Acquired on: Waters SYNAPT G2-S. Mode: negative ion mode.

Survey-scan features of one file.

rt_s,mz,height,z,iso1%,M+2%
307,181.123,5.1e2,-,-,-
307,321.178,4.9e2,-,-,-
307,310.926,3.9e2,-,-,-
310,333.090,1.1e3,-,-,-
310,583.035,1.0e3,-,-,-
310,286.044,6.8e2,-,-,-
310,495.174,2.5e2,-,-,-
315,239.091,1.4e3,-,-,-
315,272.093,1.4e3,-,-,-
315,413.211,1.3e3,-,-,-
315,425.137,1.2e3,-,-,-
315,341.029,9.2e2,-,-,-
315,471.216,7.5e2,-,-,-
315,384.930,5.6e2,-,-,-
315,295.115,2.5e2,-,-,-
318,198.112,1.4e3,-,-,-
318,130.966,1.4e3,-,-,-
318,457.199,5.9e2,-,-,-
318,339.014,4.2e2,-,-,-
318,497.157,4.1e2,-,-,-
318,397.852,3.8e2,-,-,-
322,341.152,8.9e2,-,-,-
322,242.941,8.6e2,-,-,-
322,151.923,7.1e2,-,-,-
322,289.882,6.5e2,-,-,-
322,347.202,4.8e2,-,-,-
322,243.878,4.8e2,-,-,-
322,427.116,4.5e2,-,-,-
322,207.929,3.9e2,-,-,-
322,378.913,3.7e2,-,-,-
322,149.907,2.6e2,-,-,-
322,186.937,2.5e2,-,-,-
326,239.901,1.9e3,-,-,-
326,248.958,1.5e3,-,-,-
326,235.924,1.2e3,-,-,-
326,195.911,9.2e2,-,-,-
326,180.972,8.1e2,-,-,-
326,205.084,6.0e2,-,-,-
326,194.904,3.1e2,-,-,-
326,452.914,2.9e2,-,-,-
330,217.016,1.7e3,-,-,-
330,289.063,1.7e3,-,-,-
330,181.085,9.3e2,-,-,-
330,320.149,7.5e2,-,-,-
330,357.049,6.8e2,-,-,-
330,283.048,6.7e2,-,-,-
330,349.195,6.3e2,-,-,-
330,137.096,6.1e2,-,-,-
335,385.162,1.3e3,-,-,-
335,521.190,6.4e2,-,-,-
335,134.060,6.3e2,-,-,-
335,237.051,5.1e2,-,-,-
335,344.014,4.9e2,-,-,-
335,150.915,1.7e2,-,-,-
338,398.120,1.9e3,-,-,-
338,346.126,2.2e2,-,-,-
343,399.157,1.2e3,-,-,-
343,381.113,9.4e2,-,-,-
343,245.138,5.8e2,-,-,-
343,146.937,3.3e2,-,-,-
346,375.160,1.6e3,1,35,-
346,297.041,1.2e3,-,-,-
346,229.015,9.3e2,-,-,-
346,519.138,7.7e2,-,-,-
346,407.128,7.4e2,-,-,-
346,317.193,6.6e2,-,-,-
346,254.914,3.2e2,-,-,-
346,207.101,3.1e2,-,-,-
350,423.120,1.6e3,-,-,-
350,453.129,1.5e3,-,-,-
350,517.123,6.7e2,-,-,-
350,565.180,3.6e2,-,-,-
355,391.154,1.2e3,-,-,-
355,431.082,1.1e3,-,-,-
355,355.044,9.2e2,-,-,-
355,399.125,8.8e2,-,-,-
358,259.153,2.1e3,-,-,-
358,471.177,1.4e3,-,-,-
358,369.059,1.4e3,-,-,-
358,313.107,8.8e2,-,-,-
358,435.181,5.2e2,-,-,-
358,128.035,4.9e2,-,-,-
358,469.162,4.7e2,-,-,-
363,237.111,1.6e3,-,-,-
363,477.129,1.1e3,-,-,-
363,430.169,9.3e2,-,-,-
363,435.216,8.6e2,-,-,-
363,255.121,7.9e2,-,-,-
363,447.123,7.9e2,-,-,-
367,455.188,2.1e3,-,-,-
367,199.133,1.9e3,-,-,-
367,456.155,1.7e3,-,-,-
367,336.144,1.2e3,-,-,-
367,453.133,1.1e3,-,-,-
367,479.148,1.0e3,-,-,-
367,535.171,9.3e2,-,-,-
367,475.113,6.1e2,-,-,-
367,489.130,3.9e2,-,-,-
371,577.216,1.9e3,-,-,-
371,245.078,1.8e3,-,-,-
371,506.200,1.5e3,-,-,-
371,360.179,1.3e3,-,-,-
371,421.144,1.2e3,-,-,-
371,320.149,1.1e3,-,-,-
375,293.148,1.9e3,-,-,-
375,289.103,1.7e3,-,-,-
375,459.181,1.5e3,-,-,-
375,437.139,1.3e3,-,-,-
375,641.174,9.6e2,-,-,-
375,433.148,7.8e2,-,-,-
375,511.208,7.2e2,-,-,-
375,449.231,6.6e2,-,-,-
375,362.159,6.2e2,-,-,-
378,287.146,2.2e3,-,-,-
378,473.191,1.5e3,-,-,-
378,415.155,1.5e3,-,-,-
378,503.241,1.5e3,-,-,-
383,271.118,2.1e3,-,-,-
383,505.200,2.1e3,-,-,-
383,299.146,1.2e3,-,-,-
383,535.302,1.0e3,-,-,-
387,295.151,1.6e3,-,-,-
387,257.174,1.0e3,-,-,-
392,103.004,2.2e3,-,-,-
392,407.275,1.5e3,-,-,-
392,531.270,1.1e3,-,-,-
392,501.225,9.6e2,-,-,-
392,131.035,7.8e2,-,-,-
392,475.246,7.4e2,-,-,-
392,367.169,6.7e2,-,-,-
392,521.194,5.6e2,-,-,-
395,387.232,2.1e3,-,-,-
395,157.014,2.0e3,-,-,-
395,627.360,1.7e3,-,-,-
395,471.215,1.6e3,-,-,-
395,373.183,1.5e3,-,-,-
395,401.175,1.4e3,-,-,-
395,533.286,1.3e3,-,-,-
395,626.343,8.3e2,-,-,-
400,281.136,2.2e3,-,-,-
400,349.198,2.1e3,-,-,-
400,181.123,2.1e3,-,-,-
400,237.110,1.6e3,-,-,-
400,187.006,1.2e3,-,-,-
400,481.161,1.0e3,-,-,-
400,505.162,8.1e2,-,-,-
400,237.148,6.3e2,-,-,-
400,385.217,6.3e2,-,-,-
400,486.234,5.3e2,-,-,-
404,463.151,1.6e3,-,-,-
407,391.228,2.1e3,-,-,-
407,455.147,1.8e3,-,-,-
407,512.281,1.5e3,-,-,-
407,499.245,1.1e3,-,-,-
407,525.188,8.9e2,-,-,-
407,353.194,8.3e2,-,-,-
407,232.058,7.3e2,-,-,-
407,323.147,6.8e2,-,-,-
407,313.198,5.0e2,-,-,-
412,339.177,1.9e3,-,-,-
412,209.117,1.8e3,-,-,-
412,297.179,1.8e3,-,-,-
412,419.187,1.7e3,-,-,-
412,330.134,1.5e3,-,-,-
412,285.167,1.3e3,-,-,-
412,498.280,1.3e3,-,-,-
412,507.250,1.1e3,-,-,-
412,429.243,6.2e2,-,-,-
416,401.211,1.9e3,-,-,-
416,497.155,1.2e3,-,-,-
416,239.127,1.1e3,-,-,-
416,501.261,9.2e2,-,-,-
416,325.199,8.2e2,-,-,-
416,371.238,7.9e2,-,-,-
416,487.210,7.2e2,-,-,-
416,503.278,6.3e2,-,-,-
416,399.195,5.0e2,-,-,-
416,403.227,4.2e2,-,-,-
416,417.245,4.1e2,-,-,-
421,497.267,1.7e3,-,-,-
421,495.251,1.4e3,-,-,-
421,539.275,1.3e3,-,-,-
421,427.227,1.0e3,-,-,-
421,351.213,9.8e2,-,-,-
421,402.192,9.8e2,-,-,-
421,341.192,9.5e2,-,-,-
421,513.222,8.9e2,-,-,-
421,453.204,8.0e2,-,-,-
421,479.254,4.3e2,-,-,-
424,384.179,1.9e3,-,-,-
424,483.215,1.8e3,-,-,-
424,241.142,1.2e3,-,-,-
424,431.257,5.9e2,-,-,-
424,543.271,5.8e2,-,-,-
429,283.151,9.4e2,-,-,-
429,489.226,6.4e2,-,-,-
432,485.229,2.1e3,-,-,-
432,675.318,1.7e3,-,-,-
432,355.242,1.0e3,-,-,-
432,433.235,9.8e2,-,-,-
